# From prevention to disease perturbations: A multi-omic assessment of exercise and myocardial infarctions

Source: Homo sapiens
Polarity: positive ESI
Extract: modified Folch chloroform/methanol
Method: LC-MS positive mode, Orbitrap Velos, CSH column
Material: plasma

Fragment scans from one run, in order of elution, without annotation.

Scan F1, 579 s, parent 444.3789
120.0219  9; 185.1742  57; 211.2614  7; 257.2444  13; 271.3066  21; 285.2671  7; 286.2838  7; 304.1324  7; 305.2307  13; 318.9288  9; 320.1582  7; 324.3976  84; 328.2225  8; 343.2959  10; 359.2799  15; 372.2836  8; 374.2711  7; 384.0535  30; 386.3597  28; 388.2900  9; 412.3120  26; 415.7449  7; 416.4496  7; 425.4091  38; 426.3465  100; 427.2508  46; 428.2241  6; 434.8319  7

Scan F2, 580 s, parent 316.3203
88.0972  2; 106.0864  22; 122.1101  1; 126.0166  2; 134.0887  3; 138.9389  2; 154.0604  1; 155.1730  1; 171.1879  1; 172.1778  1; 187.2420  22; 188.1241  11; 210.9483  2; 213.1349  2; 217.1808  2; 218.1910  4; 223.1921  1; 228.1306  1; 232.0017  1; 239.1714  1; 257.2548  1; 270.1573  9; 274.1724  4; 288.1182  2; 297.3564  18; 298.2153  34; 299.1950  45; 316.3238  100

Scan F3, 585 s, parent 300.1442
169.1078  2; 201.1293  3; 214.7802  3; 240.1380  4; 244.1235  4; 264.1963  3; 271.2874  3; 282.1980  100; 283.2529  13

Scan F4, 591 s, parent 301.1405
72.1006  6; 106.0851  5; 149.1272  14; 159.0678  9; 161.0814  5; 170.8565  11; 173.1943  13; 177.1744  9; 197.1826  4; 198.2019  4; 200.1605  4; 212.1913  4; 213.1324  7; 215.0802  5; 227.2376  9; 240.1572  42; 241.0154  17; 243.2369  11; 245.0566  27; 247.9815  11; 255.2640  13; 259.0135  6; 265.1513  18; 269.3000  9; 273.2843  14; 282.2542  100; 283.2245  89; 284.1453  4

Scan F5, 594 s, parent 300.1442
102.0236  3; 104.0054  3; 116.0242  5; 125.0582  5; 160.1031  2; 199.0542  3; 214.1717  3; 225.2585  2; 229.2674  2; 240.0780  12; 242.2287  3; 243.2115  2; 250.0200  3; 254.2227  8; 258.8572  5; 263.1897  2; 264.2855  8; 272.2887  34; 281.1954  9; 282.2892  100; 283.2886  80; 284.1893  6

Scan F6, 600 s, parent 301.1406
91.1029  7; 123.0136  4; 134.1326  5; 151.1852  4; 173.0780  18; 176.9662  6; 185.1477  6; 191.2333  3; 216.9770  4; 219.0679  4; 226.0295  3; 227.1886  11; 237.0961  8; 241.1944  19; 243.1280  4; 244.1082  9; 245.1568  19; 255.3161  20; 259.0827  5; 260.1672  11; 265.1941  5; 268.1530  3; 269.2917  8; 271.2597  9; 273.1850  27; 282.2485  59; 283.1399  100; 284.3283  15

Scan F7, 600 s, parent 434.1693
98.9837  7; 99.0322  3; 103.9877  3; 123.1184  4; 132.9057  4; 145.9893  4; 163.0600  9; 191.0900  4; 225.7932  4; 237.0793  100; 284.0058  3; 312.3003  4; 352.6926  4; 359.2043  4; 376.2307  4; 397.3481  4; 406.0385  3; 415.3574  35; 416.3589  24

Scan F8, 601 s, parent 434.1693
237.0344  34; 385.0513  100; 415.3502  8; 416.9254  28

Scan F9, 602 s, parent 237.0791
56.9341  3; 59.0092  2; 99.0180  2; 104.1260  100; 105.1050  14; 107.1079  4; 123.1371  5; 125.0963  3; 135.0180  9; 139.0800  4; 149.1610  16; 151.0230  3; 155.0031  5; 157.0480  3; 159.1293  6; 161.1787  3; 163.1158  7; 171.1871  17; 177.1165  8; 181.0395  5; 191.2386  5; 193.1693  6; 195.1547  10; 195.9973  3; 201.2332  3; 208.9111  4; 218.1754  14; 219.2228  76

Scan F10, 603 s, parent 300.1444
82.9558  3; 122.0205  24; 125.1527  2; 132.1674  3; 133.1412  4; 144.1286  3; 161.0973  2; 168.0246  14; 184.1834  10; 185.1674  3; 190.2319  3; 199.2490  6; 203.2452  6; 237.1684  7; 240.0639  24; 254.2019  9; 258.2751  14; 259.1129  3; 263.2738  4; 265.2633  3; 266.1545  4; 267.3143  4; 268.2731  11; 271.2008  10; 272.3080  100; 281.2966  8; 283.2783  95; 291.2577  9

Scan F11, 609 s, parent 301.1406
107.1065  8; 137.0054  7; 163.0995  4; 169.1727  7; 191.8664  5; 195.1740  10; 197.1193  14; 200.1927  5; 202.2393  8; 203.0122  5; 213.2433  11; 227.1847  26; 229.1073  8; 239.1366  9; 240.2294  27; 241.0946  11; 242.1430  5; 243.1700  11; 245.0996  67; 254.2768  13; 255.2918  26; 258.1152  13; 263.1934  4; 268.3199  5; 272.3416  62; 273.2032  29; 283.2512  100; 284.2356  15

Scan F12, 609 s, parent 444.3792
128.9536  9; 145.1045  11; 157.1217  11; 164.9201  6; 185.1535  100; 199.1335  7; 200.1378  5; 226.0105  5; 246.0254  4; 260.2365  5; 270.2785  53; 271.2822  33; 288.2916  6; 300.1433  16; 311.2945  21; 324.3267  6; 325.3293  12; 342.2997  8; 342.9187  4; 347.1733  4; 377.4481  4; 401.1918  4

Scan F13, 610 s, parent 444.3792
134.9669  6; 157.1139  17; 185.1659  100; 257.2218  8; 260.2553  7; 271.2917  34; 272.3080  9; 274.2610  8; 293.1934  7; 298.2275  8; 340.9988  23; 342.3916  15; 345.2961  7; 356.3281  12; 359.0601  23; 362.4414  6; 380.9037  6; 384.3514  23; 385.6765  23; 386.2944  28; 388.4070  21; 398.3890  8; 401.1462  7; 409.3223  11; 414.3698  7; 426.3581  76; 427.2656  59; 435.3315  10

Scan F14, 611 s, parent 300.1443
81.0544  3; 116.0921  17; 124.1119  5; 143.1638  2; 168.1622  4; 176.1776  7; 200.2543  4; 204.2337  12; 209.2528  7; 211.1738  6; 212.0462  3; 215.0781  6; 225.9295  18; 240.2091  8; 244.2129  6; 255.9654  14; 271.3106  57; 272.2790  39; 273.0018  4; 281.1726  11; 282.1692  100; 283.0576  59

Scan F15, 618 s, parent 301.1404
90.1219  3; 138.0226  8; 149.0703  4; 165.0242  7; 168.1515  4; 171.1112  10; 175.0213  3; 179.1698  4; 197.1109  4; 200.8034  15; 215.1582  9; 217.1002  7; 219.1446  9; 221.1911  5; 227.1551  6; 228.9078  4; 240.2396  38; 241.0351  21; 243.1290  11; 245.1469  37; 255.1332  29; 259.0672  4; 265.1841  4; 273.2524  13; 282.3418  62; 283.2594  100; 284.1728  13; 285.1887  4

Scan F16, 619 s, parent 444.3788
185.1535  100; 311.2944  2

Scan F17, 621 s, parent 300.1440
106.0783  13; 107.8746  8; 115.9859  10; 145.0320  8; 149.0730  10; 168.1882  11; 169.1399  11; 169.9517  4; 181.1014  7; 195.0684  11; 219.8744  4; 221.1832  8; 227.2122  12; 236.8071  10; 252.1954  10; 252.9103  9; 271.3340  34; 281.2707  24; 283.2835  100

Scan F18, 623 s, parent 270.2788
88.1152  3; 98.0687  7; 102.0067  11; 110.1467  6; 123.0287  4; 124.0478  8; 137.1299  3; 142.0936  3; 153.1814  3; 161.0956  3; 166.1061  4; 191.0448  3; 192.1303  5; 197.1505  4; 206.2012  4; 206.9721  4; 209.8792  3; 211.1134  9; 213.1815  10; 215.1314  3; 223.1755  3; 227.0736  4; 228.2169  10; 234.1315  6; 241.9472  6; 251.1947  21; 252.1752  100; 253.2072  54

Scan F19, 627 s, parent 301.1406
91.1074  5; 133.1200  3; 162.9755  3; 171.1393  6; 187.1446  6; 189.0907  5; 213.1080  6; 216.0984  5; 218.0160  5; 227.1819  5; 231.2128  12; 237.2965  4; 239.2967  3; 240.2133  26; 241.1323  6; 241.9733  5; 243.2585  3; 244.2033  3; 245.1346  26; 254.2491  4; 255.3179  9; 257.1541  4; 259.1416  16; 264.1975  3; 273.3429  4; 278.2365  3; 282.2786  100; 283.3164  77

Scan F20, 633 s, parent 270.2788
85.9999  7; 95.0771  3; 128.0024  3; 130.0030  4; 138.1678  4; 181.1583  4; 182.1894  5; 184.9547  10; 188.1038  9; 192.0845  5; 197.2111  14; 207.2449  10; 210.0772  10; 211.0125  9; 212.2206  3; 213.0773  4; 213.9986  3; 217.1458  6; 225.1862  5; 228.2317  19; 229.0625  12; 234.2251  8; 235.1241  13; 238.2562  13; 243.1283  9; 247.8922  7; 252.2080  100; 253.1136  49

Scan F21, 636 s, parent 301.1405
169.0435  2; 171.0896  2; 173.1682  2; 189.2143  6; 215.0182  2; 217.1458  3; 241.1866  5; 243.2061  3; 245.3058  4; 268.2331  100; 269.2513  26; 273.2032  6; 282.2690  36; 283.2056  31

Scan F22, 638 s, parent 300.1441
134.1729  2; 240.0443  4; 268.3093  100; 272.2242  5; 281.3498  4; 282.2090  31; 283.2615  32

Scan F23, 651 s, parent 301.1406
95.0254  9; 131.0489  8; 155.1314  8; 163.0040  15; 173.2135  9; 185.1129  10; 197.8292  16; 218.0870  9; 226.1317  8; 227.2277  29; 229.2646  12; 240.2168  37; 241.0105  51; 241.9283  9; 242.9733  24; 244.2282  23; 245.1634  89; 253.2487  10; 254.1744  9; 255.1251  45; 259.1257  25; 259.9319  17; 268.1799  28; 272.3085  48; 273.2420  33; 282.2337  63; 283.2708  100; 285.0577  10

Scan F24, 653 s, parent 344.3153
74.0935  7; 116.1043  5; 134.0131  69; 270.2657  2; 284.2882  100; 288.2187  12; 312.2415  3; 326.2795  18; 327.2219  14

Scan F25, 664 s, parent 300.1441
71.0576  13; 127.0564  9; 158.9054  8; 168.9772  4; 179.0544  12; 182.2033  11; 184.1336  12; 197.2299  3; 199.2439  7; 200.2469  6; 202.0373  3; 210.9790  11; 237.1389  11; 239.9476  17; 242.1858  25; 245.1007  16; 254.2112  10; 258.0202  6; 271.1788  14; 282.3366  100; 283.1614  58

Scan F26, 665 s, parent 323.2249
95.1045  6; 109.1127  6; 123.1393  9; 151.1642  6; 153.1972  5; 159.1525  5; 165.0902  15; 197.1374  5; 197.9431  6; 223.2749  6; 225.2226  7; 226.9949  5; 232.1131  5; 235.1178  10; 239.2249  6; 254.2755  6; 263.2399  30; 265.0760  22; 266.2772  5; 269.1875  7; 277.3227  16; 281.2258  15; 287.2509  8; 291.3078  21; 294.2197  6; 295.2455  17; 305.1302  100; 306.0867  24

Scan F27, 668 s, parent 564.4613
265.2164  2; 270.2685  100; 288.3063  4; 321.2210  24; 545.6710  3; 546.4628  45; 547.3815  5

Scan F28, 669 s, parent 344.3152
74.0826  7; 116.0327  4; 134.0271  75; 284.2827  74; 288.3574  2; 312.3047  3; 326.3123  17; 327.1793  2; 344.3181  100

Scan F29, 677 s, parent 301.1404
134.1409  8; 156.1788  8; 170.9462  88; 177.1824  3; 180.8171  4; 189.1565  37; 191.0819  11; 199.1152  4; 209.1773  8; 211.1123  8; 215.1221  22; 219.1513  8; 222.9170  9; 225.1080  8; 234.2611  6; 241.1925  33; 242.0952  8; 242.9915  8; 245.1250  100; 255.2878  37; 259.1942  27; 264.8450  3; 265.8358  3; 268.3250  9; 272.2387  22; 273.3275  15; 282.2553  58; 283.0480  49

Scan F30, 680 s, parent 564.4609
270.2221  100; 321.1425  24; 545.4185  2; 546.4369  43; 547.3531  4

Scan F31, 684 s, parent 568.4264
145.1529  2; 187.1109  2; 197.1117  2; 209.1263  2; 337.3280  3; 338.2545  39; 429.3442  4; 430.2920  11; 458.3583  3; 476.2971  100; 476.9950  3; 550.3799  6; 551.4089  3; 568.4191  3

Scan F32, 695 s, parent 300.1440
69.9772  3; 112.9521  3; 150.1184  14; 151.1190  4; 153.0439  5; 164.0365  7; 174.1769  3; 179.1150  4; 182.2200  8; 184.1472  4; 194.9940  2; 200.1776  15; 202.0694  7; 214.9397  7; 216.1968  5; 239.9910  20; 241.1759  30; 242.1082  9; 244.1384  6; 245.1777  9; 247.1933  3; 254.2678  4; 255.1436  6; 256.2611  6; 268.3131  5; 280.0205  6; 282.3144  78; 283.2585  100

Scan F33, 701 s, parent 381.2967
123.0933  5; 173.2173  7; 191.0529  4; 201.2378  4; 207.0692  5; 221.1464  4; 233.1325  8; 235.1657  5; 237.1510  4; 251.0648  4; 254.2663  5; 269.1317  8; 293.2955  6; 295.8226  14; 296.9006  5; 303.3735  4; 307.1801  12; 320.3531  7; 321.2025  29; 323.0930  21; 325.3518  6; 335.3196  11; 339.2631  5; 342.8884  5; 345.2276  19; 363.3092  100; 364.3142  15; 367.3463  5

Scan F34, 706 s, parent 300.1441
71.0547  15; 106.0360  11; 122.9604  9; 137.9638  8; 149.1215  5; 167.0755  16; 168.1816  6; 177.2126  35; 179.1155  5; 184.9275  13; 199.0707  22; 201.9981  8; 209.1769  3; 211.0750  5; 212.8836  9; 214.9740  10; 219.9002  10; 222.2140  4; 226.2352  12; 236.8794  7; 239.9005  9; 242.0456  44; 243.1076  13; 253.1978  3; 259.0775  13; 282.1576  100; 283.2214  48

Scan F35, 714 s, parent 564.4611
270.2830  100; 270.9265  3; 321.2174  28; 382.2776  7; 546.4748  48

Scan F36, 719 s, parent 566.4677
221.1178  2; 270.2798  60; 271.2829  62; 272.2863  7; 321.2068  15; 322.2103  19; 323.2128  3; 547.4573  14; 548.4601  4; 564.4620  10; 566.4691  100

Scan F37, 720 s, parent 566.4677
270.7594  100; 321.3729  16; 322.3257  19; 546.9393  6; 547.5446  51; 548.4409  8

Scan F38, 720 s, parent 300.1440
83.0151  3; 93.0222  6; 128.9386  6; 138.0298  5; 168.0233  3; 171.1687  11; 199.1758  4; 205.1196  5; 226.1159  7; 239.9850  19; 241.1005  14; 242.2333  4; 243.2840  6; 256.8855  8; 258.2483  22; 261.8968  3; 264.7966  3; 268.2812  100; 272.2735  63; 276.0114  3; 281.1479  4; 282.2114  69; 283.2848  62

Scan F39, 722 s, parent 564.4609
270.3096  100; 321.2179  21; 546.4908  40

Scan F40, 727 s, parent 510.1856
237.0395  18; 238.0382  7; 239.0794  15; 460.1786  6; 461.1035  100; 492.5594  2

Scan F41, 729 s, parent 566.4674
270.2791  57; 271.2824  59; 272.2859  4; 321.2061  17; 322.2095  21; 383.2625  4; 547.4557  18; 548.4586  3; 566.4683  100

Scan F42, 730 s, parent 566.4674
265.1020  2; 270.2722  96; 271.2616  100; 272.2318  12; 321.2379  24; 322.2037  30; 323.2175  4; 382.2633  2; 383.2589  6; 547.4632  75; 548.4705  20

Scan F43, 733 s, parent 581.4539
237.1767  2; 265.1819  6; 270.2677  100; 271.2422  15; 281.2554  3; 301.2542  9; 302.2109  63; 303.1714  9; 321.2259  3; 337.2187  7; 421.3939  3; 521.3527  4; 523.2201  6; 524.3981  16; 525.3447  5; 527.5676  8; 545.4556  27; 562.4542  35; 563.4666  33; 581.4588  79

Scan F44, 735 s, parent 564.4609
265.1437  2; 270.2697  100; 321.1855  35; 382.2367  9; 546.4453  50; 547.3708  2; 564.4631  91

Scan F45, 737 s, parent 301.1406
105.0722  7; 107.0578  5; 112.9227  4; 123.1080  10; 126.9568  8; 132.9567  5; 145.1411  9; 151.1899  5; 159.1707  7; 171.0047  14; 173.1203  5; 184.9407  7; 188.9782  29; 205.1529  5; 219.0757  23; 221.1492  9; 240.7558  56; 243.0950  8; 245.1412  48; 259.0325  10; 265.1758  6; 266.3107  9; 269.2270  20; 271.1071  4; 272.2820  47; 273.1982  17; 282.3418  21; 283.1105  100

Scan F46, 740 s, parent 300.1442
169.0998  9; 210.1072  3; 218.1080  9; 226.2053  4; 239.2159  6; 241.0908  5; 241.9634  5; 244.2431  2; 245.0374  4; 254.8022  2; 257.0819  6; 263.0334  3; 264.1317  2; 265.2013  3; 272.3302  10; 273.1884  3; 282.1078  100; 283.2490  73

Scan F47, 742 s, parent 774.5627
183.9845  100; 185.1134  3; 186.1633  3; 408.2773  2; 654.4471  7; 689.3865  9; 692.2607  6; 714.3126  5; 715.3698  4; 716.3312  8; 730.7136  2; 738.7115  3; 739.3599  2; 756.4568  53; 757.5362  21

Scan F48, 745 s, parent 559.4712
265.2692  4; 277.2104  4; 279.3141  7; 291.2190  9; 293.2540  6; 305.2890  9; 319.3118  8; 333.2276  7; 347.4175  5; 375.3531  9; 389.3441  8; 403.3939  8; 411.4859  4; 415.3591  9; 417.4128  20; 425.3864  8; 429.3732  7; 433.4759  4; 447.3264  9; 461.4151  10; 475.4095  9; 489.3892  13; 501.0420  4; 505.5253  8; 523.4620  40; 540.5649  6; 541.4995  100; 542.3811  14

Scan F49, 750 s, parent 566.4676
270.2795  49; 271.2827  53; 272.2861  5; 321.2065  16; 322.2100  21; 323.2126  3; 382.2590  3; 383.2627  4; 547.4567  15; 548.4595  3; 564.4459  2; 566.4688  100

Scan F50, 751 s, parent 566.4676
272.3074  8; 321.2823  32; 322.2404  43; 323.2172  4; 382.2631  4; 383.2827  7; 481.3836  4; 547.4905  100; 548.4530  15

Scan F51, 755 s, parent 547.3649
255.2435  6; 265.1432  7; 321.2059  100; 322.2094  18; 364.2482  20; 365.2506  4
